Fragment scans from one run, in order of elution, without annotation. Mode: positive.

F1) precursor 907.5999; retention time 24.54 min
Mz:104.1301 height:10
Mz:204.2010 height:10
Mz:308.0861 height:29
Mz:341.3450 height:21
Mz:342.2291 height:36
Mz:343.3751 height:23
Mz:628.5261 height:49
Mz:629.2241 height:16
Mz:629.6230 height:28
Mz:630.5630 height:100

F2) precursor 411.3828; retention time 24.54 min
Mz:56.9050 height:20
Mz:67.0370 height:100
Mz:71.0561 height:17
Mz:80.9530 height:12
Mz:85.0321 height:62
Mz:95.1100 height:36
Mz:113.0540 height:79
Mz:130.9910 height:12
Mz:355.2270 height:9
Mz:376.4260 height:25

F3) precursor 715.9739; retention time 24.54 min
Mz:356.7921 height:33
Mz:384.7711 height:100
Mz:426.7061 height:99
Mz:441.7910 height:31
Mz:468.9131 height:62
Mz:483.7390 height:32
Mz:510.8061 height:85
Mz:514.7790 height:35
Mz:578.9450 height:88
Mz:605.9741 height:51

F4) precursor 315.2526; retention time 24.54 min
Mz:56.9561 height:55
Mz:71.0150 height:43
Mz:102.0930 height:44
Mz:123.0400 height:36
Mz:139.1071 height:60
Mz:140.1660 height:50
Mz:186.0610 height:46
Mz:203.1060 height:48
Mz:204.1171 height:34
Mz:216.2050 height:100

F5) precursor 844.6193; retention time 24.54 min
Mz:86.1030 height:12
Mz:184.0491 height:100
Mz:264.2680 height:53
Mz:349.1440 height:8
Mz:520.8020 height:6
Mz:661.4490 height:75
Mz:785.4290 height:4

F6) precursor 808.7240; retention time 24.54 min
Mz:99.0570 height:4
Mz:99.9570 height:4
Mz:104.9800 height:3
Mz:183.7820 height:100
Mz:504.3930 height:4
Mz:522.4310 height:8
Mz:526.3480 height:4

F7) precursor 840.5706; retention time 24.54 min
Mz:86.0640 height:10
Mz:146.8141 height:7
Mz:184.0630 height:100
Mz:257.8621 height:5
Mz:373.3900 height:7
Mz:556.2860 height:44
Mz:556.6321 height:26
Mz:593.6230 height:6
Mz:657.5110 height:9
Mz:781.4971 height:13

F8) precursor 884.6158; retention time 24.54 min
Mz:86.1170 height:7
Mz:125.0021 height:6
Mz:184.1021 height:100
Mz:185.1210 height:7
Mz:282.9330 height:15
Mz:283.2501 height:13
Mz:287.0410 height:5
Mz:478.2680 height:9
Mz:526.3781 height:12
Mz:603.4020 height:8

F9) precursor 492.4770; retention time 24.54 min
Mz:74.0760 height:4
Mz:149.0000 height:5
Mz:224.1010 height:8
Mz:236.2440 height:100
Mz:252.2020 height:4
Mz:254.2661 height:11
Mz:264.3210 height:40
Mz:363.2120 height:17
Mz:419.1280 height:9
Mz:474.3620 height:4

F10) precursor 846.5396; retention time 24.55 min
Mz:86.0660 height:21
Mz:162.8720 height:14
Mz:166.9731 height:5
Mz:184.0401 height:100
Mz:185.0740 height:5
Mz:264.2451 height:6
Mz:350.9831 height:8
Mz:662.4100 height:4
Mz:663.3961 height:76
Mz:787.4930 height:29

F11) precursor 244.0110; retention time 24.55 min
Mz:54.9831 height:66
Mz:56.9180 height:5
Mz:73.1020 height:20
Mz:83.0080 height:100
Mz:130.0181 height:4
Mz:141.9791 height:4
Mz:160.1010 height:18
Mz:188.0101 height:10
Mz:215.9870 height:11
Mz:226.1380 height:6

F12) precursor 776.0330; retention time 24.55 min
Mz:142.1150 height:13
Mz:184.0720 height:100
Mz:386.7531 height:18
Mz:469.6880 height:12
Mz:470.6780 height:10
Mz:470.9940 height:15
Mz:512.8901 height:51
Mz:544.9950 height:22
Mz:554.8511 height:11
Mz:717.9990 height:18

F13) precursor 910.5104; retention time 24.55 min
Mz:184.0970 height:3
Mz:203.0830 height:4
Mz:265.0080 height:5
Mz:283.0520 height:100
Mz:284.0000 height:17
Mz:341.3210 height:7
Mz:342.3430 height:6
Mz:628.5950 height:14
Mz:649.5960 height:5
Mz:650.5850 height:32

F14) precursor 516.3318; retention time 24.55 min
Mz:85.0930 height:24
Mz:88.0400 height:22
Mz:119.1160 height:76
Mz:127.0321 height:17
Mz:313.2860 height:24
Mz:327.3970 height:43
Mz:355.4130 height:100
Mz:403.9700 height:22
Mz:443.3370 height:18
Mz:460.3070 height:79

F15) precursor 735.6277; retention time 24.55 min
Mz:86.0981 height:5
Mz:184.0500 height:100
Mz:185.0500 height:40
Mz:186.0930 height:31
Mz:187.0280 height:3

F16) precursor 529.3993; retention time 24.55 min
Mz:86.0730 height:5
Mz:102.1340 height:4
Mz:104.1151 height:79
Mz:184.0811 height:100
Mz:473.3290 height:3
Mz:511.4001 height:22

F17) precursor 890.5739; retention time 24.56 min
Mz:95.0850 height:12
Mz:184.0740 height:19
Mz:342.2670 height:55
Mz:343.2810 height:36
Mz:344.3520 height:20
Mz:396.3590 height:8
Mz:627.5210 height:10
Mz:628.5610 height:23
Mz:629.6630 height:35
Mz:630.6230 height:100

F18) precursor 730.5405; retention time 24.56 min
Mz:184.0300 height:100
Mz:184.9840 height:63

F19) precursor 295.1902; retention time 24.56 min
Mz:57.0271 height:14
Mz:73.0191 height:20
Mz:91.1031 height:20
Mz:95.0201 height:3
Mz:221.1320 height:6
Mz:225.0741 height:100
Mz:227.0280 height:18
Mz:249.1331 height:3
Mz:277.2050 height:3

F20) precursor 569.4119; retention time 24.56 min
Mz:95.1170 height:7
Mz:123.1230 height:5
Mz:183.9730 height:6
Mz:225.1980 height:6
Mz:271.2890 height:6
Mz:368.4060 height:8
Mz:369.4000 height:15
Mz:401.2420 height:11
Mz:457.3090 height:92
Mz:513.3890 height:100

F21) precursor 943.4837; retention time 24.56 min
Mz:202.9760 height:27
Mz:211.1260 height:26
Mz:223.0190 height:29
Mz:225.1370 height:37
Mz:229.0840 height:24
Mz:235.0160 height:22
Mz:249.0091 height:28
Mz:341.3450 height:100
Mz:361.1430 height:60
Mz:373.1771 height:30

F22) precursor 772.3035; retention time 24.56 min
Mz:68.9290 height:7
Mz:146.9510 height:10
Mz:184.0311 height:100
Mz:185.0460 height:16
Mz:186.0140 height:10
Mz:239.1111 height:9
Mz:268.3380 height:22
Mz:490.0140 height:57
Mz:534.0460 height:15
Mz:648.6210 height:25

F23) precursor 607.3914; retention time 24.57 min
Mz:66.9840 height:5
Mz:69.0031 height:5
Mz:95.0301 height:8
Mz:225.0630 height:5
Mz:239.1420 height:5
Mz:383.1261 height:5
Mz:439.0620 height:11
Mz:439.4101 height:10
Mz:495.3140 height:100
Mz:551.3781 height:64

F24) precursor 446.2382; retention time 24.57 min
Mz:73.0221 height:23
Mz:91.0250 height:21
Mz:99.0360 height:100
Mz:184.9380 height:17
Mz:203.0980 height:43
Mz:204.0830 height:45
Mz:205.1380 height:22
Mz:359.0080 height:23
Mz:359.8530 height:54
Mz:360.2220 height:26

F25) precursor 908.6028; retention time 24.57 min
Mz:104.1170 height:45
Mz:183.9160 height:86
Mz:185.0650 height:35
Mz:267.9931 height:41
Mz:284.2350 height:37
Mz:308.0130 height:42
Mz:342.3800 height:51
Mz:534.1930 height:39
Mz:629.4960 height:100
Mz:631.3970 height:62

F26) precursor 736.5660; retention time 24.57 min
Mz:184.1001 height:100
Mz:185.0211 height:18
Mz:186.1040 height:19
Mz:187.0571 height:3
Mz:368.4270 height:7

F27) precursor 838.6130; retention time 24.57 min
Mz:86.0370 height:7
Mz:104.0890 height:3
Mz:184.1100 height:100
Mz:185.0251 height:24
Mz:186.0141 height:13
Mz:187.1091 height:4
Mz:577.5910 height:5
Mz:578.5831 height:20

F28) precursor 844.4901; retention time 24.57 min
Mz:86.0870 height:10
Mz:184.1090 height:55
Mz:264.2820 height:32
Mz:282.2330 height:4
Mz:349.1050 height:4
Mz:529.1610 height:3
Mz:661.4771 height:100
Mz:844.4940 height:8

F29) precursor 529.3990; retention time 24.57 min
Mz:102.0581 height:6
Mz:104.0551 height:77
Mz:105.0390 height:25
Mz:184.0670 height:100
Mz:185.0930 height:31
Mz:285.1960 height:3
Mz:369.3650 height:13
Mz:418.1830 height:5
Mz:474.2931 height:21
Mz:512.4760 height:24

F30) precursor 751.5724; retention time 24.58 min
Mz:86.1040 height:6
Mz:184.0851 height:100
Mz:184.9931 height:4
Mz:569.4360 height:4
Mz:569.7880 height:3
Mz:570.5350 height:22
Mz:694.5630 height:22

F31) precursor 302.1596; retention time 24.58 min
Mz:54.9011 height:6
Mz:56.9401 height:5
Mz:67.0331 height:4
Mz:99.0400 height:100
Mz:101.9840 height:13
Mz:113.0810 height:4
Mz:123.0570 height:7
Mz:141.0120 height:8
Mz:162.9361 height:4
Mz:213.1251 height:13

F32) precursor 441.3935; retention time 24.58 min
Mz:83.0410 height:12
Mz:99.0571 height:100
Mz:101.0800 height:28
Mz:111.0581 height:33
Mz:123.0750 height:13
Mz:129.0271 height:26
Mz:159.0961 height:24
Mz:352.1971 height:36
Mz:381.2841 height:22
Mz:385.2170 height:12

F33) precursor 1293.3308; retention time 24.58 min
Mz:97.0101 height:23
Mz:196.0920 height:16
Mz:238.1120 height:14
Mz:294.2331 height:93
Mz:489.9521 height:75
Mz:490.3140 height:36
Mz:522.0570 height:27
Mz:534.0860 height:63
Mz:646.7560 height:10
Mz:772.3510 height:100

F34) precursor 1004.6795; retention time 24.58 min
Mz:118.1310 height:100
Mz:222.1200 height:18
Mz:225.2540 height:29
Mz:255.1200 height:21
Mz:382.3060 height:16
Mz:443.3910 height:18
Mz:521.8780 height:21
Mz:543.6990 height:18
Mz:613.2220 height:24
Mz:868.1650 height:15

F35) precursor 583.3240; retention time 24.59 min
Mz:154.9241 height:14
Mz:341.3300 height:24
Mz:415.3150 height:7
Mz:471.3741 height:100
Mz:527.4150 height:92

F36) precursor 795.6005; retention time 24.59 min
Mz:86.0870 height:5
Mz:184.0491 height:100
Mz:185.0350 height:20
Mz:186.0420 height:11

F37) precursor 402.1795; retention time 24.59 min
Mz:99.0601 height:100
Mz:100.0201 height:46
Mz:171.0681 height:18
Mz:221.0000 height:17
Mz:222.0050 height:23
Mz:225.0741 height:32
Mz:226.0011 height:39
Mz:240.0681 height:28
Mz:296.1021 height:28
Mz:347.1840 height:36

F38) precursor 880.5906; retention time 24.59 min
Mz:86.1180 height:30
Mz:184.0931 height:100
Mz:268.0370 height:56
Mz:284.0470 height:49
Mz:369.0400 height:22
Mz:426.4131 height:28
Mz:490.2820 height:32
Mz:506.1790 height:22
Mz:604.4830 height:24
Mz:605.6730 height:65

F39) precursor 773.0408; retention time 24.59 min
Mz:184.0660 height:40
Mz:221.0800 height:32
Mz:225.0170 height:25
Mz:239.0870 height:51
Mz:269.3120 height:45
Mz:314.3091 height:55
Mz:490.1370 height:100
Mz:491.0420 height:31
Mz:507.9771 height:25
Mz:729.2761 height:24

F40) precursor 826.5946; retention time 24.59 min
Mz:86.1180 height:13
Mz:146.9910 height:18
Mz:184.0981 height:77
Mz:185.0460 height:17
Mz:623.5151 height:12
Mz:645.5350 height:100
Mz:769.4830 height:28

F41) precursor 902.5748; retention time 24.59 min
Mz:86.0851 height:36
Mz:184.0220 height:100
Mz:303.7370 height:38
Mz:304.0930 height:38
Mz:313.2381 height:39
Mz:341.2160 height:60
Mz:395.4720 height:35
Mz:424.3880 height:32
Mz:527.2520 height:32
Mz:627.5721 height:57

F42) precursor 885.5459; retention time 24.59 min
Mz:86.0670 height:8
Mz:184.0690 height:100
Mz:241.9780 height:6
Mz:283.0450 height:41
Mz:286.0190 height:7
Mz:286.9380 height:8
Mz:478.3350 height:11
Mz:497.2820 height:6
Mz:526.3130 height:22
Mz:603.4560 height:9

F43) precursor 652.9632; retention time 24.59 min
Mz:79.1061 height:18
Mz:119.0760 height:20
Mz:427.8910 height:29
Mz:442.9370 height:21
Mz:469.8300 height:53
Mz:512.0530 height:48
Mz:526.7081 height:25
Mz:553.9811 height:100
Mz:581.1680 height:43
Mz:637.3030 height:27

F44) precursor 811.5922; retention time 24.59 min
Mz:86.0711 height:6
Mz:184.0611 height:100
Mz:185.0150 height:35
Mz:186.0031 height:24
Mz:187.0450 height:3

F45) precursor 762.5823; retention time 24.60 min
Mz:184.0621 height:100
Mz:185.0320 height:45
Mz:186.0791 height:45
Mz:187.0410 height:9
Mz:578.5300 height:3
Mz:579.6041 height:17
Mz:703.5991 height:18

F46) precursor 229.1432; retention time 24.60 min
Mz:54.9101 height:14
Mz:68.9650 height:22
Mz:88.0830 height:7
Mz:95.0730 height:8
Mz:100.0191 height:100
Mz:108.0510 height:20
Mz:109.1060 height:7
Mz:114.0330 height:13
Mz:115.0991 height:6
Mz:133.0221 height:6

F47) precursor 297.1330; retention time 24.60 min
Mz:54.9940 height:30
Mz:56.9920 height:40
Mz:69.0011 height:25
Mz:72.9720 height:20
Mz:81.0960 height:24
Mz:91.0520 height:29
Mz:97.0471 height:21
Mz:224.8511 height:21
Mz:227.0630 height:100
Mz:229.0040 height:19

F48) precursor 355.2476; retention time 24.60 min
Mz:56.9870 height:28
Mz:72.9741 height:59
Mz:81.0200 height:8
Mz:90.9881 height:64
Mz:95.1060 height:10
Mz:249.1140 height:21
Mz:267.2160 height:19
Mz:269.0270 height:19
Mz:277.2670 height:9
Mz:285.0110 height:100

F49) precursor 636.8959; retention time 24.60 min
Mz:386.7101 height:39
Mz:412.8480 height:37
Mz:428.7450 height:63
Mz:470.5550 height:39
Mz:470.9280 height:47
Mz:484.7971 height:37
Mz:485.7401 height:40
Mz:512.8710 height:82
Mz:555.0161 height:72
Mz:581.2681 height:100

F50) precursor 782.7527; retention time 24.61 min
Mz:99.9730 height:7
Mz:105.1000 height:3
Mz:126.0860 height:13
Mz:182.8420 height:10
Mz:184.1330 height:100
Mz:313.3441 height:5
Mz:478.4190 height:10
Mz:496.4270 height:21
Mz:526.4171 height:10
Mz:599.5860 height:6

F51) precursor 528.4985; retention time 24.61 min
Mz:85.0280 height:10
Mz:86.0540 height:10
Mz:102.1161 height:100
Mz:184.1111 height:47
Mz:257.2491 height:7
Mz:313.2660 height:19
Mz:472.3220 height:22
Mz:493.4110 height:14
Mz:493.7640 height:7
Mz:510.3290 height:11

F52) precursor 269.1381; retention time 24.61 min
Mz:54.9211 height:99
Mz:55.9570 height:46
Mz:56.9221 height:86
Mz:69.0381 height:33
Mz:71.0210 height:70
Mz:83.0620 height:39
Mz:97.0790 height:33
Mz:100.0541 height:100
Mz:158.1330 height:62
Mz:200.0790 height:31

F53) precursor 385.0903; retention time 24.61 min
Mz:72.9970 height:16
Mz:99.0850 height:24
Mz:149.0880 height:19
Mz:167.0300 height:17
Mz:221.0831 height:37
Mz:225.0551 height:100
Mz:227.0020 height:18
Mz:239.0280 height:47
Mz:298.9790 height:28
Mz:356.7490 height:65

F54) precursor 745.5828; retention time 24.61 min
Mz:86.0320 height:4
Mz:146.9581 height:16
Mz:184.0430 height:100
Mz:185.0350 height:17
Mz:313.2580 height:3
Mz:599.6221 height:6
Mz:621.5300 height:44
Mz:745.5781 height:14

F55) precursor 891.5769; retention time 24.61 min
Mz:162.9961 height:30
Mz:184.0201 height:99
Mz:342.1420 height:53
Mz:453.3300 height:54
Mz:623.5580 height:100
Mz:629.4230 height:54
Mz:630.5510 height:47
Mz:631.5790 height:90
Mz:747.6200 height:36
Mz:806.7320 height:71

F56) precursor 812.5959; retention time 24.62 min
Mz:125.0760 height:4
Mz:184.0880 height:100
Mz:185.0181 height:41
Mz:186.0300 height:33
Mz:187.0240 height:7

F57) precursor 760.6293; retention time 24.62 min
Mz:184.0970 height:100
Mz:184.9540 height:43
Mz:186.0341 height:17
Mz:577.6281 height:4

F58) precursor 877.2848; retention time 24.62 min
Mz:81.0571 height:28
Mz:83.0981 height:45
Mz:108.9890 height:35
Mz:184.0291 height:100
Mz:238.1310 height:22
Mz:300.2520 height:46
Mz:526.2421 height:19
Mz:622.0220 height:55
Mz:622.4570 height:28
Mz:860.2570 height:49

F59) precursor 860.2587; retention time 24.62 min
Mz:81.0730 height:21
Mz:83.0881 height:8
Mz:85.0770 height:11
Mz:95.0530 height:27
Mz:97.0910 height:8
Mz:109.0191 height:17
Mz:123.0830 height:10
Mz:184.0621 height:100
Mz:239.2430 height:14
Mz:300.3100 height:20

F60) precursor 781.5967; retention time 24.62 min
Mz:147.0150 height:18
Mz:184.0231 height:100
Mz:184.9971 height:14
Mz:576.5300 height:12
Mz:597.5710 height:5
Mz:598.5551 height:33
Mz:722.5320 height:17
Mz:781.5870 height:14

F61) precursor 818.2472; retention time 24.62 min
Mz:86.0951 height:5
Mz:184.1470 height:100
Mz:185.0990 height:15
Mz:258.2401 height:34
Mz:259.2210 height:40

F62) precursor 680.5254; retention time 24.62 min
Mz:81.1030 height:13
Mz:95.0761 height:14
Mz:184.0771 height:24
Mz:359.3330 height:12
Mz:361.4170 height:13
Mz:456.1900 height:13
Mz:512.2080 height:22
Mz:568.3250 height:17
Mz:624.3800 height:16
Mz:680.5300 height:100

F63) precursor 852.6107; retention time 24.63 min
Mz:86.1001 height:10
Mz:147.0370 height:5
Mz:184.0611 height:100
Mz:185.0570 height:19
Mz:186.0841 height:8
Mz:577.5710 height:24
Mz:649.6000 height:3
Mz:671.6080 height:36
Mz:795.4420 height:8

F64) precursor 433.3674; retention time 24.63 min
Mz:56.9940 height:51
Mz:71.0070 height:57
Mz:85.0240 height:51
Mz:118.9940 height:100
Mz:120.0340 height:61
Mz:135.0620 height:34
Mz:149.0210 height:45
Mz:151.0930 height:26
Mz:167.0671 height:51
Mz:433.3690 height:58

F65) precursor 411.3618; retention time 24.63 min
Mz:56.9861 height:38
Mz:66.9771 height:100
Mz:70.9771 height:57
Mz:81.0220 height:31
Mz:85.0231 height:72
Mz:95.0540 height:40
Mz:99.0451 height:51
Mz:113.0660 height:78
Mz:327.2440 height:34
Mz:376.4481 height:54

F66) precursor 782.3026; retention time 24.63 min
Mz:183.8950 height:100

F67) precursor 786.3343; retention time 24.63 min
Mz:86.0760 height:5
Mz:184.0470 height:100
Mz:185.0331 height:29
Mz:186.0641 height:14

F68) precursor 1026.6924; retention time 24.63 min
Mz:284.1320 height:20
Mz:284.7440 height:9
Mz:495.3230 height:8
Mz:505.4530 height:8
Mz:522.5651 height:45
Mz:523.6431 height:100
Mz:524.1440 height:9
Mz:541.4580 height:12
Mz:541.8760 height:11
Mz:598.6490 height:13

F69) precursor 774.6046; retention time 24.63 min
Mz:86.0380 height:6
Mz:184.0730 height:100
Mz:185.0840 height:13
Mz:224.9620 height:4
Mz:387.1370 height:7
Mz:388.4730 height:6
Mz:426.8860 height:5
Mz:441.7910 height:6
Mz:510.9401 height:10
Mz:579.0950 height:7

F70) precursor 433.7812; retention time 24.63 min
Mz:99.0280 height:100
Mz:102.0560 height:19
Mz:123.0851 height:9
Mz:184.1140 height:8
Mz:202.0921 height:38
Mz:211.0720 height:21
Mz:212.8430 height:8
Mz:284.7840 height:9
Mz:285.2240 height:8
Mz:334.7950 height:27

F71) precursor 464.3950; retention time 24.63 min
Mz:72.9790 height:11
Mz:74.0670 height:16
Mz:91.0791 height:12
Mz:148.9780 height:13
Mz:198.9731 height:19
Mz:342.9881 height:22
Mz:358.9270 height:16
Mz:360.0180 height:19
Mz:361.0570 height:100
Mz:431.1010 height:43

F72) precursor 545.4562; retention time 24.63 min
Mz:66.9530 height:7
Mz:81.0201 height:12
Mz:95.1110 height:12
Mz:104.0860 height:24
Mz:109.0790 height:9
Mz:184.1400 height:100
Mz:185.0060 height:28
Mz:356.2880 height:14
Mz:384.4130 height:9
Mz:527.4180 height:14

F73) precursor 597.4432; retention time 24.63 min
Mz:429.3661 height:4
Mz:485.3491 height:32
Mz:541.3961 height:100
Mz:541.9440 height:4

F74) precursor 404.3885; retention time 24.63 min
Mz:81.0150 height:21
Mz:99.1021 height:24
Mz:161.0390 height:19
Mz:223.1700 height:17
Mz:224.9990 height:25
Mz:227.1590 height:38
Mz:241.0110 height:16
Mz:296.9680 height:15
Mz:300.9510 height:23
Mz:369.3420 height:100

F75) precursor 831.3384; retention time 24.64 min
Mz:86.0711 height:12
Mz:146.9671 height:21
Mz:184.1370 height:12
Mz:298.3300 height:4
Mz:626.6390 height:10
Mz:647.5980 height:13
Mz:648.5101 height:100
Mz:649.1510 height:4
Mz:772.5460 height:32

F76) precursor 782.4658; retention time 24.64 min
Mz:88.1210 height:25
Mz:104.8700 height:5
Mz:183.7900 height:100
Mz:478.3990 height:4
Mz:496.4520 height:7
Mz:526.4061 height:4
Mz:599.5570 height:5

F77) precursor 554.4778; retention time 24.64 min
Mz:221.1310 height:29
Mz:222.9681 height:44
Mz:239.0570 height:29
Mz:241.2080 height:36
Mz:299.0891 height:32
Mz:339.1711 height:87
Mz:340.3541 height:38
Mz:355.1161 height:43
Mz:519.4011 height:100
Mz:536.4871 height:37

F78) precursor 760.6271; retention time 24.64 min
Mz:184.1560 height:100
Mz:185.0250 height:42
Mz:186.0340 height:30
Mz:187.0690 height:4

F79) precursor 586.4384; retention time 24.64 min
Mz:418.2470 height:15
Mz:474.4170 height:100
Mz:530.3950 height:71
Mz:530.9241 height:3
Mz:568.5681 height:4
Mz:586.4460 height:39

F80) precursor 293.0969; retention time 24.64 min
Mz:59.0260 height:11
Mz:71.0430 height:12
Mz:85.1020 height:8
Mz:101.0191 height:93
Mz:111.0150 height:8
Mz:122.9960 height:100
Mz:149.0590 height:35
Mz:197.1450 height:16
Mz:219.1601 height:10
Mz:235.1600 height:8

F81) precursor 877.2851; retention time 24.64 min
Mz:80.9840 height:21
Mz:85.0900 height:18
Mz:103.9750 height:44
Mz:184.1150 height:100
Mz:286.2050 height:48
Mz:303.8630 height:52
Mz:575.6840 height:20
Mz:601.4950 height:16
Mz:622.2391 height:24
Mz:753.7840 height:15

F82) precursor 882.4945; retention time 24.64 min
Mz:85.9870 height:19
Mz:102.0400 height:10
Mz:184.1330 height:47
Mz:268.0530 height:12
Mz:283.9390 height:21
Mz:306.0660 height:45
Mz:306.9250 height:29
Mz:308.0440 height:100
Mz:478.5091 height:10
Mz:605.5770 height:22

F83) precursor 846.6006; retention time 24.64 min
Mz:86.1201 height:26
Mz:162.9081 height:17
Mz:184.0590 height:100
Mz:221.1400 height:5
Mz:224.9870 height:8
Mz:264.2131 height:5
Mz:265.2450 height:11
Mz:505.1981 height:5
Mz:663.4320 height:63
Mz:787.5920 height:20

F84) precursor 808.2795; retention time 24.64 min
Mz:183.9380 height:100
Mz:522.3641 height:3

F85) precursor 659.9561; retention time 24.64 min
Mz:409.8050 height:100
Mz:451.9140 height:52
Mz:466.6860 height:74
Mz:493.7130 height:54
Mz:508.6600 height:40
Mz:509.1170 height:31
Mz:535.6740 height:47
Mz:535.9880 height:58
Mz:548.0571 height:21
Mz:617.8521 height:72

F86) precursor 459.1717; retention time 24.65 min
Mz:149.0560 height:40
Mz:158.9340 height:87
Mz:167.0270 height:39
Mz:222.0320 height:27
Mz:224.9731 height:35
Mz:226.0290 height:25
Mz:239.0860 height:26
Mz:240.0710 height:38
Mz:300.0640 height:52
Mz:383.3191 height:100

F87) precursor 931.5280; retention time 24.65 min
Mz:80.9911 height:6
Mz:286.9890 height:100
Mz:305.7830 height:22
Mz:329.2730 height:10
Mz:465.1471 height:5
Mz:492.1450 height:4
Mz:528.9470 height:4
Mz:550.1940 height:6
Mz:654.1910 height:16
Mz:654.5881 height:74

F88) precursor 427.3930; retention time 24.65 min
Mz:57.0630 height:9
Mz:71.1050 height:15
Mz:81.0991 height:3
Mz:97.1171 height:3
Mz:139.1420 height:30
Mz:185.1021 height:29
Mz:203.1730 height:100

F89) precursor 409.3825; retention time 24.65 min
Mz:69.0970 height:91
Mz:70.9920 height:74
Mz:81.0900 height:93
Mz:83.0311 height:70
Mz:95.0550 height:74
Mz:109.0321 height:58
Mz:123.0500 height:84
Mz:228.9751 height:100
Mz:271.1970 height:72
Mz:353.0961 height:80

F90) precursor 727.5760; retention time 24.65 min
Mz:86.0180 height:8
Mz:111.0611 height:3
Mz:184.1070 height:100
Mz:542.3751 height:4
Mz:543.5260 height:5
Mz:544.5010 height:28
Mz:667.6570 height:6
Mz:668.5620 height:26

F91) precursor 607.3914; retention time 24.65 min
Mz:81.0411 height:17
Mz:133.0800 height:17
Mz:221.0510 height:15
Mz:225.0680 height:27
Mz:295.0290 height:14
Mz:310.3241 height:17
Mz:440.2980 height:54
Mz:495.3560 height:28
Mz:496.2610 height:85
Mz:552.3810 height:100

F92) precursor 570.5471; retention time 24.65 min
Mz:66.9440 height:37
Mz:69.0370 height:36
Mz:71.0820 height:61
Mz:83.0441 height:38
Mz:85.0521 height:43
Mz:95.1111 height:100
Mz:109.1240 height:52
Mz:135.1501 height:36
Mz:225.2151 height:56
Mz:272.2470 height:78

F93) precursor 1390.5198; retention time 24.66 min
Mz:462.6620 height:64
Mz:478.7521 height:32
Mz:574.8940 height:50
Mz:605.8340 height:33
Mz:607.0690 height:28
Mz:608.0000 height:40
Mz:616.9590 height:100
Mz:675.8070 height:37
Mz:690.1180 height:29
Mz:761.1620 height:34

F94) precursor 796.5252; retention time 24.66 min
Mz:86.0981 height:11
Mz:162.9211 height:11
Mz:184.0480 height:100
Mz:737.5070 height:15

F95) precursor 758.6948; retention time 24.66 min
Mz:86.8830 height:40
Mz:88.8940 height:100
Mz:107.0150 height:14
Mz:126.8770 height:28
Mz:128.0400 height:20
Mz:182.8400 height:35
Mz:478.3930 height:27
Mz:496.4080 height:54
Mz:502.3570 height:25
Mz:575.5260 height:20

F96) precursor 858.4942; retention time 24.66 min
Mz:86.0310 height:18
Mz:104.0180 height:7
Mz:184.0930 height:100
Mz:268.0400 height:42
Mz:283.9431 height:45
Mz:363.2650 height:6
Mz:478.4940 height:9
Mz:507.2440 height:6
Mz:575.5220 height:24
Mz:675.5670 height:6

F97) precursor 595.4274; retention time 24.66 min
Mz:427.1071 height:4
Mz:483.3570 height:100
Mz:539.3680 height:61

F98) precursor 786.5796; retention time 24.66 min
Mz:86.0880 height:10
Mz:124.9840 height:4
Mz:184.0170 height:100
Mz:185.0450 height:38
Mz:186.0291 height:37
Mz:187.0870 height:7
Mz:214.0790 height:11
Mz:267.2470 height:6
Mz:502.3690 height:11
Mz:503.5450 height:4

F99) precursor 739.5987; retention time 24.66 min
Mz:86.0330 height:4
Mz:184.0500 height:100
Mz:185.0460 height:34
Mz:186.0811 height:21

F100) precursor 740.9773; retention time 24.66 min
Mz:85.9950 height:3
Mz:184.1331 height:100
Mz:185.0630 height:36
Mz:186.0961 height:28

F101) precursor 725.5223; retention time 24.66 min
Mz:86.0480 height:9
Mz:146.9060 height:10
Mz:184.1060 height:10
Mz:520.4800 height:3
Mz:542.5520 height:100
Mz:666.5161 height:77
Mz:667.1750 height:5

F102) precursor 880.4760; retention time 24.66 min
Mz:102.1170 height:4
Mz:104.1040 height:36
Mz:184.1170 height:6
Mz:246.8200 height:4
Mz:282.0480 height:4
Mz:305.9991 height:100
Mz:575.8360 height:4
Mz:595.3890 height:3
Mz:603.5311 height:5
Mz:611.6450 height:5

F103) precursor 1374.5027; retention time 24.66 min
Mz:546.8210 height:11
Mz:574.7910 height:29
Mz:589.7971 height:26
Mz:616.0400 height:11
Mz:616.9390 height:63
Mz:630.8880 height:14
Mz:647.8921 height:17
Mz:648.9171 height:56
Mz:675.0170 height:19
Mz:676.0780 height:100

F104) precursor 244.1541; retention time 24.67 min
Mz:55.0071 height:95
Mz:57.0120 height:7
Mz:72.9390 height:23
Mz:83.0340 height:100
Mz:111.9760 height:9
Mz:123.0810 height:5
Mz:159.9480 height:23
Mz:188.1310 height:9
Mz:215.8630 height:6
Mz:226.0970 height:5

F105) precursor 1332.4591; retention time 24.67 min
Mz:462.7121 height:87
Mz:502.3890 height:67
Mz:504.7891 height:65
Mz:532.7820 height:57
Mz:545.9681 height:43
Mz:546.8661 height:72
Mz:574.8391 height:100
Mz:588.8281 height:79
Mz:633.9940 height:82
Mz:647.9600 height:47

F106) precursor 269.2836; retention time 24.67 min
Mz:54.9880 height:30
Mz:56.9970 height:14
Mz:68.9610 height:9
Mz:71.0690 height:6
Mz:80.9740 height:7
Mz:83.0330 height:9
Mz:97.1271 height:7
Mz:99.0080 height:100
Mz:109.1231 height:4
Mz:121.0840 height:3

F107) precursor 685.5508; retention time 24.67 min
Mz:86.0780 height:7
Mz:149.0200 height:5
Mz:184.0610 height:100
Mz:240.1360 height:8
Mz:264.2800 height:14
Mz:284.9311 height:5
Mz:359.0530 height:10
Mz:359.9680 height:10
Mz:430.1810 height:5
Mz:570.4990 height:32

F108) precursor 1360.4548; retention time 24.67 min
Mz:462.7180 height:30
Mz:490.8510 height:33
Mz:531.7210 height:25
Mz:532.8110 height:57
Mz:574.7750 height:65
Mz:575.5580 height:40
Mz:589.8550 height:31
Mz:603.9310 height:54
Mz:616.9470 height:100
Mz:727.0961 height:24

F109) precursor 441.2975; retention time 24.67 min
Mz:57.0541 height:7
Mz:99.0340 height:100
Mz:110.9981 height:7
Mz:152.9770 height:6
Mz:159.0600 height:9
Mz:181.0810 height:9
Mz:341.4150 height:8
Mz:352.1350 height:24
Mz:381.4220 height:13
Mz:385.2360 height:6

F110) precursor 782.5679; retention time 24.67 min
Mz:184.0870 height:100
Mz:184.9000 height:28

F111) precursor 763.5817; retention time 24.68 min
Mz:86.0480 height:7
Mz:184.0551 height:100
Mz:185.0840 height:56
Mz:186.1040 height:81
Mz:187.0421 height:25
Mz:188.0500 height:9

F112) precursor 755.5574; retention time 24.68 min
Mz:86.0630 height:5
Mz:184.1060 height:100
Mz:185.1060 height:12
Mz:225.2520 height:3
Mz:272.3070 height:3
Mz:359.3141 height:3
Mz:570.5750 height:79

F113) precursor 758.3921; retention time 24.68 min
Mz:86.9760 height:24
Mz:94.0670 height:7
Mz:99.9000 height:10
Mz:126.8810 height:8
Mz:183.1990 height:35
Mz:183.7990 height:94
Mz:184.8030 height:100
Mz:478.3990 height:8
Mz:496.4490 height:16
Mz:575.5630 height:8

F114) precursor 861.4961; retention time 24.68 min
Mz:86.0120 height:40
Mz:184.0670 height:82
Mz:241.9450 height:26
Mz:242.9980 height:30
Mz:287.0070 height:45
Mz:478.3280 height:51
Mz:479.4471 height:30
Mz:502.3770 height:100
Mz:503.3990 height:24
Mz:815.6270 height:29

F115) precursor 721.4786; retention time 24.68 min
Mz:81.0571 height:5
Mz:95.0741 height:6
Mz:109.0930 height:3
Mz:123.0930 height:3
Mz:146.9211 height:75
Mz:184.0571 height:22
Mz:185.0770 height:3
Mz:465.2841 height:4
Mz:575.5801 height:38
Mz:597.5420 height:100

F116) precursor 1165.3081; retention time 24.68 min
Mz:86.1160 height:67
Mz:184.0851 height:87
Mz:198.0311 height:13
Mz:443.2101 height:12
Mz:478.3571 height:54
Mz:479.3841 height:22
Mz:497.2231 height:25
Mz:502.3401 height:100
Mz:503.3490 height:29
Mz:575.5350 height:16

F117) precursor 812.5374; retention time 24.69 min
Mz:86.1190 height:12
Mz:87.1090 height:5
Mz:125.0281 height:4
Mz:184.0950 height:100
Mz:185.0121 height:49
Mz:186.0331 height:43
Mz:187.0310 height:14
Mz:629.5620 height:5
Mz:753.4360 height:5

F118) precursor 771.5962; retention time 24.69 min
Mz:146.9320 height:5
Mz:184.0720 height:100
Mz:185.0190 height:18
Mz:196.0400 height:11
Mz:647.5510 height:13

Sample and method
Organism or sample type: Homo sapiens
MS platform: Orbitrap Eclipse
Run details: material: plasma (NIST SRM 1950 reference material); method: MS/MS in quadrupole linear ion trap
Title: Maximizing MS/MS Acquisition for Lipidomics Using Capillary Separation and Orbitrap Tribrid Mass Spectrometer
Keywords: lipidomics, nanoLC, tribrid instrument
